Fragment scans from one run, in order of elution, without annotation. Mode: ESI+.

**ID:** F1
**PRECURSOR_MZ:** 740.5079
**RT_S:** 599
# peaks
(175.1295,1000)
(157.1188,598)
(233.1722,509)
(117.0861,454)
(115.0711,253)
(99.0769,225)
(159.1356,217)
(133.0826,217)
(737.5140,211)
(637.4112,178)
(337.1002,174)
(667.4204,164)
(377.2151,157)
(621.4163,156)
(374.2226,153)
(291.2106,151)
(447.2900,151)
(191.1261,146)
(101.0891,141)
(177.1100,140)
(740.5145,138)
(263.1838,138)
(448.3005,135)
(738.5502,135)
(549.3644,129)
(307.2192,126)
(387.2378,121)
(349.2637,114)
(166.1241,111)
(653.4050,111)
(477.3000,108)
(545.3777,107)
(195.1466,105)
(723.4613,103)
(391.2261,102)
(405.7647,102)

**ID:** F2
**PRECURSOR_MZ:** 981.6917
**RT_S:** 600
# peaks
(981.6940,1000)
(978.7185,492)
(979.2129,365)
(175.1286,265)
(349.2564,256)
(117.0872,240)
(157.1208,216)
(979.7190,216)
(233.1703,182)
(609.3902,165)
(234.1734,131)
(757.5576,129)
(101.0895,128)
(217.1751,124)
(217.1945,116)
(215.1581,113)
(300.2214,113)
(309.2248,105)
(836.5928,101)
(425.3145,100)
(756.5620,99)
(213.1006,96)
(389.2468,96)
(302.2084,95)
(337.1015,95)
(482.1999,93)
(611.4494,93)
(720.5073,93)
(725.4764,93)
(159.1349,92)
(99.0746,91)
(239.1512,91)
(547.8965,89)
(717.4666,88)
(133.0817,86)
(577.3904,86)

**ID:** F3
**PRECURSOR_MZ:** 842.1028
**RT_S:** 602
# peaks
(233.1723,1000)
(175.1293,914)
(447.2889,702)
(117.0863,685)
(842.1043,640)
(157.1201,608)
(291.2148,577)
(505.3329,472)
(563.3801,424)
(302.2022,414)
(215.1463,394)
(621.4204,377)
(465.3374,367)
(389.2557,354)
(795.5402,310)
(679.4569,301)
(349.2584,299)
(273.1851,295)
(186.1237,247)
(337.1031,245)
(115.0707,243)
(331.2122,241)
(839.6373,231)
(840.1299,230)
(244.1638,219)
(251.1836,217)
(87.0415,211)
(732.5464,188)
(616.4662,166)
(159.1376,150)
(541.3948,149)
(390.2633,146)
(415.8249,145)
(371.2370,144)
(407.3100,143)
(733.5625,143)

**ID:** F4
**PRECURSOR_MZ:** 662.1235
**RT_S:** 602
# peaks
(175.1300,1000)
(233.1726,811)
(117.0863,543)
(447.2916,435)
(389.2496,365)
(505.3319,339)
(157.1152,312)
(563.3792,292)
(291.2128,234)
(621.4180,225)
(186.1207,219)
(197.1142,215)
(435.2511,214)
(349.2603,212)
(302.2016,208)
(133.0795,188)
(551.3396,169)
(337.1029,155)
(115.0696,154)
(177.1139,150)
(377.2192,148)
(494.3016,147)
(355.2310,142)
(493.2881,142)
(407.2917,140)
(506.3445,135)
(375.2267,134)
(180.1076,133)
(433.2622,132)
(166.1236,132)
(209.1222,131)
(234.1726,131)
(372.2539,130)
(413.2737,130)
(491.2893,123)
(173.1156,120)

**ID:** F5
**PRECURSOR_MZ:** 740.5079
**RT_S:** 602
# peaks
(233.1702,1000)
(175.1302,985)
(117.0874,472)
(157.1182,421)
(115.0710,352)
(186.1212,309)
(447.2868,250)
(349.2527,211)
(215.1632,185)
(118.0888,185)
(337.0990,178)
(99.0764,159)
(491.3172,158)
(533.3452,158)
(621.4269,153)
(563.3734,151)
(429.2831,147)
(291.2099,143)
(159.1341,142)
(679.4593,140)
(133.0813,130)
(549.3820,128)
(476.7812,125)
(527.3185,125)
(576.3905,125)
(665.4469,121)
(495.2785,120)
(606.8780,119)
(505.3522,119)
(727.4521,115)
(255.1485,115)
(239.1524,114)
(375.2433,107)
(459.8044,106)
(548.3529,105)
(581.3465,105)

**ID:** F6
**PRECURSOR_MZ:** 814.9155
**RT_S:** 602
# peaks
(117.0856,1000)
(175.1305,741)
(291.2147,612)
(133.0789,440)
(233.1732,386)
(115.0707,376)
(157.1202,329)
(87.0375,295)
(177.1079,250)
(159.1380,203)
(679.4686,176)
(192.1603,175)
(234.1760,160)
(186.1210,159)
(349.2549,152)
(134.0851,151)
(465.3443,144)
(564.3612,141)
(244.1627,132)
(147.0996,127)
(180.1195,126)
(108.0971,124)
(681.4493,122)
(790.6113,122)
(797.5242,122)
(195.1264,121)
(357.9207,120)
(510.3799,119)
(247.8233,118)
(521.3477,117)
(785.5051,117)
(620.4017,115)
(176.1406,113)
(267.1643,113)
(503.3228,113)
(739.4852,113)

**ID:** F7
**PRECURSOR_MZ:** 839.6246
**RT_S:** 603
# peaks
(233.1725,1000)
(175.1292,953)
(839.6263,642)
(291.2159,552)
(117.0857,549)
(349.2543,390)
(215.1403,373)
(186.1190,327)
(447.2907,312)
(737.5005,312)
(159.1348,306)
(115.0710,305)
(407.2989,270)
(157.1184,267)
(244.1626,260)
(389.2543,251)
(299.7250,250)
(309.2247,239)
(679.4707,235)
(505.3355,234)
(273.1884,227)
(425.3072,227)
(558.4167,223)
(674.5003,221)
(331.2204,220)
(367.2672,218)
(270.7035,213)
(621.4197,210)
(302.2042,183)
(235.1581,174)
(523.3793,171)
(328.7483,169)
(329.2454,151)
(386.7873,150)
(564.3752,147)
(831.6190,145)

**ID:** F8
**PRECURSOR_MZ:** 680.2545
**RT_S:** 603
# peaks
(365.1341,1000)
(337.1035,429)
(366.1372,241)
(338.1086,91)
(367.1351,20)

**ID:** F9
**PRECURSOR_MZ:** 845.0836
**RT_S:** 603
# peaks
(845.0852,1000)
(842.6038,718)
(175.1291,539)
(244.1618,508)
(186.1202,401)
(233.1725,387)
(843.1104,352)
(117.0872,347)
(273.1829,323)
(842.1101,305)
(679.4638,302)
(505.3338,288)
(447.2935,279)
(157.1208,269)
(99.0749,240)
(563.3747,218)
(680.4614,179)
(389.2483,176)
(291.2127,174)
(621.4192,165)
(738.4974,165)
(360.2474,154)
(390.2538,138)
(503.3152,136)
(115.0741,135)
(101.0924,134)
(302.2106,132)
(349.2545,131)
(795.5457,126)
(418.7835,120)
(737.4861,115)
(506.3439,108)
(133.0835,107)
(302.7036,105)
(206.1373,99)
(197.1118,94)

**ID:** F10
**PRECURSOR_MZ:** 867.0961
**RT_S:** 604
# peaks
(867.0934,1000)
(175.1298,642)
(864.6179,560)
(157.1188,386)
(865.1190,365)
(864.1157,259)
(159.1334,206)
(291.2160,177)
(549.3588,158)
(389.2445,144)
(197.1059,135)
(447.3016,135)
(186.1226,133)
(433.2743,130)
(233.1702,125)
(360.2519,118)
(666.4546,117)
(723.4888,115)
(337.1013,113)
(361.2512,110)
(505.3370,108)
(117.0888,105)
(445.2733,98)
(295.1998,92)
(331.2029,90)
(99.0746,90)
(158.1220,84)
(273.1851,83)
(665.4410,83)
(563.3785,76)
(360.7698,76)
(737.5031,76)
(467.3510,75)
(547.3426,74)
(781.5290,73)
(115.0731,72)

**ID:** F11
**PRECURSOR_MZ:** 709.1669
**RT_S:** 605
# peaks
(365.1324,1000)
(366.1356,192)
(175.1293,144)
(117.0878,134)
(233.1726,56)
(133.0832,49)
(157.1163,48)
(367.1386,34)
(337.1072,32)
(115.0714,32)
(447.2906,25)
(108.0831,25)
(292.2221,23)
(389.2591,23)
(535.3487,22)
(99.0732,21)

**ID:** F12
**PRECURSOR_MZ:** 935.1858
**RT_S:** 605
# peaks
(117.0863,1000)
(935.1964,771)
(157.1164,721)
(233.1750,452)
(291.2133,440)
(115.0710,438)
(175.1266,384)
(215.1588,356)
(87.0429,288)
(159.1345,286)
(389.2683,261)
(186.1218,260)
(632.4576,255)
(574.4210,240)
(667.4625,227)
(880.2935,191)
(307.2122,190)
(407.3047,183)
(503.3162,181)
(195.1409,175)
(425.3123,171)
(358.7862,165)
(556.4016,165)
(292.2198,160)
(505.3282,158)
(309.2302,155)
(549.3555,155)
(563.3730,155)
(926.7012,152)
(349.2559,150)
(270.1924,149)
(278.7107,149)
(465.3437,149)
(415.8156,148)
(332.2492,147)
(922.6696,144)

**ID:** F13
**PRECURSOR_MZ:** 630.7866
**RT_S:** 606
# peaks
(175.1305,1000)
(117.0864,816)
(233.1706,503)
(115.0730,330)
(505.3357,312)
(133.0843,257)
(621.4189,256)
(337.1013,253)
(387.2335,235)
(99.0758,218)
(191.1264,213)
(307.2154,193)
(447.2876,191)
(448.2878,177)
(463.2939,176)
(197.1101,167)
(186.1258,166)
(234.1745,166)
(255.1621,165)
(507.3254,160)
(483.3613,157)
(389.2502,157)
(189.1131,146)
(331.2013,145)
(215.1574,132)
(415.2591,131)
(503.3130,131)
(433.2751,130)
(563.3816,128)
(405.2472,127)
(409.2665,124)
(349.2620,117)
(375.2297,116)
(313.1942,115)
(398.2845,115)
(467.8050,113)

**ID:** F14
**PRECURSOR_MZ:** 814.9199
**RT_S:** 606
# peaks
(175.1298,1000)
(117.0872,803)
(233.1733,606)
(157.1203,431)
(291.2192,295)
(115.0702,292)
(234.1756,258)
(465.3297,231)
(215.1645,223)
(371.2326,217)
(349.2544,183)
(407.2972,178)
(646.4608,168)
(505.3639,167)
(173.1147,165)
(365.1350,164)
(337.1120,160)
(725.4592,159)
(563.3738,156)
(176.1348,152)
(261.7052,151)
(705.5259,150)
(101.0913,149)
(192.1575,149)
(796.5505,148)
(99.0769,146)
(355.2290,142)
(369.2349,141)
(290.2020,139)
(520.3310,136)
(239.1350,134)
(341.2153,126)
(795.5534,126)
(378.2832,124)
(133.0757,123)
(253.1512,123)

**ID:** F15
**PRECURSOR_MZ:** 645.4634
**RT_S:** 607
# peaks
(117.0885,1000)
(233.1738,833)
(447.2903,601)
(505.3335,538)
(175.1322,500)
(177.1084,473)
(291.2156,454)
(337.1050,429)
(563.3763,346)
(389.2465,339)
(349.2593,270)
(565.3527,270)
(621.4261,268)
(622.4147,254)
(623.4055,252)
(507.3131,243)
(391.2306,241)
(643.4872,236)
(381.2284,234)
(369.2466,232)
(157.1196,228)
(115.0699,219)
(273.1957,208)
(313.1955,207)
(215.1554,205)
(197.1112,201)
(331.2058,192)
(371.2421,187)
(643.4289,181)
(637.4247,177)
(546.3613,176)
(560.4038,175)
(467.3121,170)
(302.2018,163)
(257.1300,162)
(449.2781,162)

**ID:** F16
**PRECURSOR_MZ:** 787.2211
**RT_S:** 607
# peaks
(233.1763,1000)
(175.1304,999)
(117.0872,820)
(157.1191,809)
(365.1326,430)
(159.1355,289)
(133.0821,264)
(99.0753,243)
(115.0711,230)
(101.0923,224)
(349.2630,224)
(371.2309,209)
(695.4561,205)
(783.5167,196)
(505.3319,192)
(245.1554,187)
(249.1665,186)
(353.2331,186)
(445.2451,185)
(561.3561,185)
(563.3820,172)
(679.4541,172)
(406.2677,170)
(737.5159,169)
(97.0634,168)
(89.0571,167)
(347.2543,158)
(331.2489,156)
(405.2623,152)
(785.5065,150)
(291.2147,148)
(407.3000,146)
(499.3656,146)
(234.1762,144)
(429.2798,144)
(523.3864,144)

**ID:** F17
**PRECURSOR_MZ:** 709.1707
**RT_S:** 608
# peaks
(365.1352,1000)
(175.1310,242)
(366.1387,236)
(233.1722,155)
(117.0881,154)
(157.1193,74)
(291.2149,52)
(447.2906,49)
(115.0715,41)
(505.3345,39)
(176.1361,35)
(581.3491,35)
(337.1029,34)
(679.4580,33)
(234.1749,33)
(697.4389,32)
(367.1453,29)
(621.4176,29)
(549.3552,29)
(197.1103,29)
(133.0844,28)
(177.1113,28)
(327.2036,28)
(534.3478,28)
(349.2557,28)
(215.1610,27)
(186.1179,26)
(563.3716,26)
(665.4468,26)
(215.1400,25)
(367.2284,24)
(371.2329,24)
(195.1090,23)
(367.2665,23)
(623.3878,22)
(443.2893,22)

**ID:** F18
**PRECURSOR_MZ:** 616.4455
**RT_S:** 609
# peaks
(175.1299,1000)
(233.1731,562)
(117.0863,345)
(389.2485,331)
(157.1203,325)
(447.2914,302)
(505.3309,254)
(613.4796,244)
(477.3014,219)
(593.3765,207)
(419.2705,204)
(99.0784,181)
(433.2762,168)
(337.1066,167)
(503.3111,165)
(349.2631,158)
(395.2466,157)
(255.1546,152)
(506.3434,151)
(563.3825,149)
(331.2160,143)
(133.0842,130)
(390.2497,128)
(115.0722,120)
(361.2209,117)
(564.3712,117)
(172.1039,111)
(291.2133,107)
(197.1133,104)
(313.1986,104)
(338.1014,101)
(99.0987,95)
(195.1441,95)
(201.1212,95)
(216.9214,94)
(465.3424,93)

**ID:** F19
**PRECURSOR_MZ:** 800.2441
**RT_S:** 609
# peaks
(175.1293,1000)
(117.0871,856)
(233.1712,672)
(291.2149,427)
(157.1204,411)
(115.0695,260)
(159.1331,233)
(99.0764,210)
(177.1110,153)
(351.2442,145)
(344.2104,143)
(621.4191,134)
(407.2914,129)
(797.5271,123)
(192.1576,120)
(780.5103,120)
(87.0401,116)
(607.3931,116)
(369.2469,115)
(505.3291,115)
(725.4764,113)
(215.1594,111)
(283.1688,111)
(367.2599,109)
(197.1094,108)
(395.2587,106)
(487.3248,105)
(389.2541,104)
(133.0810,104)
(166.1243,101)
(737.4970,101)
(646.4551,97)
(302.2022,96)
(158.1242,92)
(226.9500,92)
(101.0906,91)

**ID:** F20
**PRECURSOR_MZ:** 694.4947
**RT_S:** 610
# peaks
(175.1305,1000)
(117.0864,755)
(233.1728,716)
(291.2136,410)
(157.1185,404)
(159.1337,337)
(133.0825,241)
(115.0709,236)
(305.1597,214)
(447.2890,198)
(389.2505,197)
(421.2321,197)
(505.3355,185)
(371.2371,181)
(679.4616,176)
(363.1987,157)
(391.2272,151)
(347.2028,149)
(665.4428,146)
(177.1094,141)
(537.3214,136)
(341.2141,134)
(445.2796,133)
(186.1240,128)
(405.2428,128)
(425.2981,127)
(407.3018,126)
(419.2599,122)
(173.0942,120)
(653.4004,119)
(273.1800,118)
(173.1133,115)
(504.3185,115)
(475.8090,113)
(493.2939,113)
(337.2211,111)

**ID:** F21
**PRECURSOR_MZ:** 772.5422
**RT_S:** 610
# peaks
(233.1729,1000)
(117.0866,988)
(175.1294,815)
(157.1191,659)
(115.0712,443)
(291.2206,423)
(215.1583,390)
(337.1025,302)
(99.0748,295)
(133.0802,274)
(651.4345,245)
(259.1671,237)
(158.1208,231)
(767.5096,218)
(244.1680,213)
(593.3837,207)
(545.3689,183)
(748.5563,173)
(477.3044,173)
(192.1578,169)
(239.1467,168)
(177.1059,167)
(176.1351,156)
(349.2536,153)
(709.4724,148)
(621.4167,144)
(159.1342,132)
(535.3418,131)
(379.2741,129)
(327.1963,128)
(697.4379,122)
(87.0387,121)
(201.1209,121)
(679.4556,114)
(81.0636,113)
(275.1498,112)

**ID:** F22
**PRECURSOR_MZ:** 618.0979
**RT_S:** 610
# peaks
(117.0871,1000)
(175.1281,938)
(505.3301,845)
(291.2178,698)
(447.2894,508)
(477.3028,493)
(563.3766,452)
(433.2790,379)
(535.3413,379)
(419.2568,372)
(593.3892,356)
(375.2408,348)
(331.2133,341)
(206.1446,333)
(337.1039,319)
(389.2469,318)
(507.3383,308)
(361.2181,299)
(233.1707,265)
(615.4883,260)
(332.2047,258)
(424.7718,258)
(487.3191,257)
(157.1212,252)
(491.3185,241)
(133.0861,224)
(525.8483,207)
(173.1149,205)
(549.3545,200)
(303.1685,199)
(475.3076,199)
(445.2674,194)
(331.2425,191)

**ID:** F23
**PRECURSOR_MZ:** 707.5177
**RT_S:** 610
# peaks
(365.1339,1000)
(175.1309,215)
(366.1358,194)
(117.0874,181)
(233.1732,134)
(291.2157,64)
(157.1231,57)
(563.3763,55)
(389.2422,46)
(115.0716,44)
(505.3301,43)
(447.2866,40)
(523.3105,36)
(159.1350,35)
(195.1431,34)
(407.3005,32)
(349.2509,32)
(327.1984,31)
(679.4615,30)
(99.0755,29)
(697.4417,26)
(639.4067,26)
(161.1123,25)
(283.1747,24)
(337.1017,24)
(133.0832,24)
(173.1173,23)
(166.1259,22)
(273.2014,22)
(255.1616,22)
(396.2318,22)
(313.1976,21)
(634.4267,21)
(445.2907,21)
(367.2745,21)
(476.2907,20)

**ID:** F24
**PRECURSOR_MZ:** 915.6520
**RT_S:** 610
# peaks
(915.6503,1000)
(117.0862,470)
(233.1717,426)
(157.1208,423)
(913.1760,394)
(175.1314,369)
(912.6730,282)
(291.2120,255)
(99.0762,246)
(913.6763,233)
(407.2977,211)
(302.2102,192)
(361.2191,180)
(273.1813,171)
(795.5373,171)
(159.1332,170)
(767.5213,170)
(277.2032,167)
(463.3556,151)
(349.2510,149)
(176.1355,143)
(563.3711,142)
(115.0693,139)
(603.4040,137)
(679.4632,132)
(709.4471,130)
(231.1547,120)
(397.2823,120)
(781.5214,118)
(244.1614,110)
(503.3836,110)
(425.3146,109)
(230.1457,107)
(380.2682,106)
(299.7303,101)
(300.2246,101)

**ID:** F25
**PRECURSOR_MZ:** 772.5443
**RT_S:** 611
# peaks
(175.1301,1000)
(233.1723,928)
(117.0872,830)
(157.1201,523)
(115.0719,318)
(291.2154,304)
(133.0826,268)
(99.0754,227)
(215.1595,225)
(709.4792,180)
(166.1240,177)
(177.1114,172)
(621.4271,171)
(159.1337,156)
(767.5234,149)
(772.5475,145)
(101.0912,142)
(349.2541,140)
(137.1024,131)
(197.1112,130)
(438.2851,129)
(87.0390,126)
(172.1099,124)
(679.4565,120)
(244.1578,116)
(651.4235,116)
(477.3047,114)
(467.3101,113)
(371.2406,109)
(491.3088,107)
(292.2227,104)
(327.1966,103)
(337.1033,97)
(465.3395,96)
(239.1475,94)
(535.3459,94)

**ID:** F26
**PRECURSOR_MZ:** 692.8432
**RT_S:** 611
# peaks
(175.1305,1000)
(233.1725,841)
(117.0868,819)
(157.1179,620)
(115.0725,418)
(133.0831,263)
(523.3818,262)
(505.3331,250)
(447.2918,213)
(215.1569,203)
(99.0771,200)
(435.2546,200)
(176.1331,193)
(186.1195,191)
(407.2996,188)
(537.3259,187)
(177.1102,186)
(234.1769,185)
(108.0805,179)
(474.3244,166)
(421.2375,165)
(253.1637,143)
(291.2147,143)
(277.1961,142)
(363.1999,140)
(206.1402,125)
(319.1693,125)
(616.4751,124)
(389.2497,123)
(355.2642,118)
(249.1678,115)
(590.4081,115)
(135.0986,112)
(679.4625,111)
(158.1220,111)
(216.9199,109)

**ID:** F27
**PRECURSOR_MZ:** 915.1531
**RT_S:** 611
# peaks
(915.1542,1000)
(175.1311,363)
(117.0873,361)
(913.1776,280)
(233.1735,266)
(291.2157,260)
(157.1193,250)
(115.0721,222)
(244.1651,204)
(215.1586,195)
(349.2635,149)
(912.6729,132)
(505.3316,120)
(270.7069,115)
(197.1106,112)
(101.0899,112)
(709.4619,107)
(360.2504,103)
(883.5894,100)
(563.3691,97)
(206.1365,96)
(379.2685,91)
(389.2630,89)
(527.3673,89)
(386.7934,85)
(331.2411,83)
(277.2139,81)
(99.0750,78)
(346.2311,77)
(825.5383,77)
(87.0394,76)
(259.1647,74)
(593.4023,73)
(186.1204,73)
(843.5994,73)
(535.3751,72)

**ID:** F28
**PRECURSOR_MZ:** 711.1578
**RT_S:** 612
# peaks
(365.1341,1000)
(366.1376,534)
(175.1303,435)
(117.0880,329)
(233.1729,317)
(157.1188,308)
(291.2114,177)
(367.1412,169)
(679.4637,142)
(447.2963,139)
(349.1886,121)
(177.1106,118)
(389.2461,112)
(563.3660,111)
(115.0727,107)
(697.4224,103)
(349.2581,100)
(581.3451,97)
(505.3264,96)
(195.1075,90)
(159.1348,82)
(99.0787,81)
(133.0825,81)
(235.1590,80)
(621.4193,76)
(327.1939,76)
(237.1520,76)
(234.1759,73)
(197.1095,70)
(215.1620,69)
(653.4022,67)
(407.2271,67)
(390.2635,66)
(186.1232,64)
(674.5046,64)
(607.4041,61)

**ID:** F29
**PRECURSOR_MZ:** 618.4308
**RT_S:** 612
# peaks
(233.1731,1000)
(175.1297,721)
(419.2607,694)
(447.2915,664)
(563.3783,663)
(117.0866,658)
(389.2528,657)
(291.2154,569)
(505.3320,519)
(477.3013,508)
(361.2185,468)
(157.1186,458)
(593.3870,452)
(337.1000,441)
(331.2051,382)
(115.0712,372)
(448.2963,353)
(535.3408,345)
(186.1226,306)
(429.2809,277)
(197.1124,255)
(244.1652,238)
(616.4781,230)
(216.9151,225)
(533.3192,212)
(255.1537,207)
(176.1393,188)
(433.2814,188)
(303.1781,186)
(313.2052,184)
(489.3179,181)
(453.2858,176)
(595.4030,176)
(215.1616,173)
(375.2372,172)
(205.1448,170)

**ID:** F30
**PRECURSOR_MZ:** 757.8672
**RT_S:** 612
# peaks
(157.1178,1000)
(337.1035,945)
(175.1309,907)
(233.1707,675)
(117.0869,620)
(291.2154,526)
(115.0712,481)
(133.0821,331)
(445.2304,322)
(433.2798,268)
(173.1103,250)
(235.1593,232)
(226.9487,218)
(349.1825,211)
(371.2424,210)
(723.4849,202)
(216.9167,200)
(365.2513,196)
(338.1030,191)
(505.3300,187)
(561.3578,184)
(166.1226,180)
(486.8372,178)
(585.8702,170)
(367.2759,167)
(563.3744,167)
(757.8576,164)
(352.2262,163)
(445.2773,155)
(349.2544,153)
(87.0377,152)
(186.1222,149)
(741.1079,145)
(755.5262,145)
(756.1972,144)
(347.2000,140)

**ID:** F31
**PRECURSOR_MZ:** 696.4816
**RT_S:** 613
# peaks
(233.1727,1000)
(117.0867,977)
(175.1297,771)
(157.1212,462)
(115.0708,329)
(563.3745,326)
(505.3339,318)
(621.4229,290)
(595.3621,283)
(421.2412,223)
(447.2913,218)
(375.2352,216)
(176.1309,211)
(215.1617,207)
(234.1783,207)
(680.4685,195)
(283.1674,192)
(305.1532,189)
(537.3235,187)
(186.1202,185)
(215.1405,178)
(363.1924,173)
(273.1918,168)
(331.2238,166)
(389.2521,163)
(677.4427,161)
(679.4833,154)
(407.2933,153)
(291.2129,153)
(99.0742,151)
(177.1105,151)
(609.3827,144)
(693.5559,144)
(541.8439,142)
(474.3178,138)
(503.3153,137)

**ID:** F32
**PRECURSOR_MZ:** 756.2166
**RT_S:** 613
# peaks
(337.1019,1000)
(175.1305,827)
(233.1727,726)
(117.0873,686)
(157.1182,509)
(99.0769,329)
(133.0820,271)
(445.2293,253)
(115.0723,214)
(291.2182,208)
(621.4169,203)
(365.1340,200)
(679.4518,178)
(206.1386,176)
(197.1106,174)
(176.1362,153)
(667.4318,146)
(173.1152,139)
(753.4900,132)
(465.3478,131)
(505.3459,130)
(435.2555,120)
(191.1260,117)
(405.2471,115)
(338.0992,110)
(372.2344,110)
(186.1208,109)
(166.1286,107)
(723.4924,107)
(396.2754,106)
(231.1608,104)
(283.1633,102)
(177.1108,101)
(549.3544,101)
(463.2845,98)
(749.5325,96)

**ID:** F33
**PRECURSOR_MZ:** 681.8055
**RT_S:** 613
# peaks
(365.1346,1000)
(337.1030,490)
(366.1379,295)
(338.1072,126)
(175.1305,66)
(117.0882,50)
(233.1728,46)
(367.1428,35)
(157.1192,24)
(291.2121,22)

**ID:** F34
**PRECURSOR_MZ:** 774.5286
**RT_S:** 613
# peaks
(175.1312,1000)
(117.0863,814)
(774.5338,672)
(233.1730,598)
(157.1202,536)
(772.5352,521)
(291.2111,438)
(159.1349,412)
(507.3215,407)
(115.0705,360)
(505.3358,350)
(447.2887,328)
(205.1425,302)
(349.2527,287)
(108.0794,270)
(176.1326,256)
(235.1506,250)
(226.9431,245)
(535.3468,244)
(206.1368,241)
(477.3039,241)
(433.2945,228)
(177.1113,220)
(315.8722,214)
(390.2480,213)
(737.4994,211)
(215.1633,209)
(419.2464,206)
(195.1076,202)
(563.3594,194)
(99.0738,186)
(593.3818,186)
(377.2020,184)
(273.1920,173)
(767.5188,172)
(772.2267,169)

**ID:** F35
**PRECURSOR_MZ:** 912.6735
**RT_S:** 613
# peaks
(175.1292,1000)
(157.1210,750)
(912.6783,413)
(244.1652,346)
(117.0883,317)
(259.1674,244)
(233.1698,235)
(99.0756,234)
(291.2168,210)
(910.6009,200)
(231.1543,189)
(349.2571,175)
(593.3891,168)
(215.1415,165)
(87.0396,158)
(159.1384,155)
(419.2668,147)
(679.4649,143)
(465.3378,142)
(186.1218,132)
(389.2708,125)
(767.5122,123)
(651.4239,122)
(710.4818,119)
(505.3373,115)
(362.9237,115)
(239.8117,114)
(230.1456,113)
(643.9083,113)
(621.4211,112)
(337.0963,110)
(397.2828,109)
(477.3002,108)
(762.5609,108)
(216.1446,107)
(709.4741,107)

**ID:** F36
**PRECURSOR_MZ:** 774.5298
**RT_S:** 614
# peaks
(175.1303,1000)
(117.0862,871)
(157.1176,547)
(233.1731,420)
(774.5273,386)
(419.2638,292)
(291.2175,260)
(234.1726,256)
(115.0702,236)
(772.8660,220)
(133.0809,214)
(215.1555,201)
(651.4265,198)
(679.4490,198)
(767.5093,191)
(709.4763,187)
(395.2461,185)
(772.2114,181)
(337.0996,174)
(176.1326,169)
(438.2850,168)
(197.1105,167)
(235.1528,160)
(371.2310,155)
(226.9501,155)
(447.2878,147)
(505.3404,147)
(99.0759,146)
(361.2278,145)
(186.1189,143)
(634.4443,138)
(640.3954,135)
(772.5287,134)
(302.2091,132)
(273.1956,132)
(409.2699,132)

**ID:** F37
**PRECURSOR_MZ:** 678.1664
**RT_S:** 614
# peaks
(365.1345,1000)
(337.1028,443)
(366.1367,213)
(338.1054,89)
(117.0865,50)
(233.1732,42)
(175.1309,37)

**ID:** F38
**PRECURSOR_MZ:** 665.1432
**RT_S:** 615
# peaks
(117.0868,1000)
(175.1295,806)
(233.1716,681)
(157.1223,447)
(215.1551,288)
(291.2132,277)
(365.1321,263)
(618.4394,249)
(447.2949,233)
(133.0815,225)
(337.1036,220)
(623.4037,204)
(449.2701,198)
(176.1332,198)
(535.3434,195)
(389.2480,193)
(137.1032,192)
(651.4234,186)
(621.4032,185)
(584.4079,184)
(362.9304,178)
(313.2036,176)
(460.3060,173)
(99.0749,173)
(234.1760,171)
(387.2377,171)
(410.2678,169)
(97.0598,165)
(230.1461,163)
(507.3074,162)
(565.3604,162)
(353.0744,159)
(115.0706,157)
(226.9459,157)
(593.3997,157)
(331.2116,155)

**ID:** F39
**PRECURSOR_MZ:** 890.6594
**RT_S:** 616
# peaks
(175.1323,1000)
(233.1703,798)
(117.0864,559)
(291.2133,437)
(890.6636,427)
(157.1175,346)
(115.0737,300)
(273.1973,224)
(215.1421,216)
(349.2547,206)
(270.7105,204)
(781.5292,201)
(299.7227,195)
(723.5005,192)
(607.3980,185)
(447.2994,172)
(331.2345,171)
(235.1589,166)
(408.2997,166)
(302.7099,165)
(186.1190,156)
(133.0839,152)
(737.5102,149)
(271.2118,147)
(347.2349,140)
(192.1559,135)
(234.1828,135)
(407.3048,130)
(776.5826,126)
(99.0750,123)
(266.8381,121)
(465.3517,121)
(389.2538,114)
(250.2039,112)
(425.3091,111)
(191.1233,110)

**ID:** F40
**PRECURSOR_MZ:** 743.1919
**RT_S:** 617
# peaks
(117.0870,1000)
(233.1742,820)
(175.1281,781)
(157.1183,603)
(291.2143,349)
(115.0711,335)
(447.2922,302)
(215.1610,296)
(133.0802,262)
(737.5071,243)
(425.3054,220)
(177.1092,183)
(337.1039,179)
(563.3717,165)
(679.4596,156)
(192.1534,152)
(429.2871,148)
(267.1797,142)
(205.1415,141)
(305.1589,141)
(159.1346,134)
(349.2550,133)
(743.1830,132)
(289.1895,124)
(667.4302,121)
(414.2651,121)
(273.2038,118)
(365.1331,118)
(407.3004,118)
(621.4113,118)
(505.3286,117)
(637.4034,116)
(725.4642,116)
(87.0395,116)
(217.1799,115)
(375.7548,115)

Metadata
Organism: Mus musculus
Instrument: maXis
Sample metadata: material: feces; strain: C57BL/6NHsd
Data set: Letrozole Treated Mice Fecal Metabolome
Repository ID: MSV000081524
